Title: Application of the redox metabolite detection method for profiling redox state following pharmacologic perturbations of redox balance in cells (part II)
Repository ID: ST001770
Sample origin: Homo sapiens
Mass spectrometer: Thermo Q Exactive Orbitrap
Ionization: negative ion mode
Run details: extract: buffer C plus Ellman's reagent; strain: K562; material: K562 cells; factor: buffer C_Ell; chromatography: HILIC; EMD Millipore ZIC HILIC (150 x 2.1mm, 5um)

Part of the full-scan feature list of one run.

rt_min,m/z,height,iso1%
0.08,146.926,2.1e5,-
0.18,93.009,1.3e5,-
0.20,146.047,5.6e4,-
0.23,139.938,2.0e5,-
0.38,184.938,1.1e5,-
0.43,130.931,3.2e5,-
0.53,204.913,7.0e4,-
0.55,224.931,6.7e4,-
0.60,73.030,4.9e5,-
0.60,131.037,7.9e4,-
0.70,206.950,5.9e4,-
0.73,170.997,6.2e4,-
0.78,114.936,1.3e5,-
0.78,248.973,8.3e4,-
0.78,131.036,6.7e4,-
0.83,156.943,5.7e4,-
0.85,81.046,7.1e5,-
0.85,87.009,6.1e5,-
0.95,294.904,6.3e4,-
0.95,105.936,6.2e4,-
1.00,312.012,6.0e4,-
1.00,228.932,2.1e5,-
1.18,146.966,1.9e5,-
1.22,73.030,4.9e5,-
1.22,154.943,1.1e5,-
1.29,86.000,3.0e5,-
1.29,122.036,2.7e5,-
1.29,175.063,9.0e4,-
1.29,108.020,7.8e4,-
1.33,107.036,1.0e6,4
1.33,117.929,7.8e5,6
1.33,94.005,6.3e5,-
1.33,125.929,6.2e5,-
1.33,107.942,4.3e5,-
1.33,110.000,2.5e5,-
1.33,83.025,2.2e5,-
1.33,131.037,1.7e5,-
1.33,159.948,1.5e5,-
1.33,146.000,1.3e5,-
1.33,146.047,1.2e5,-
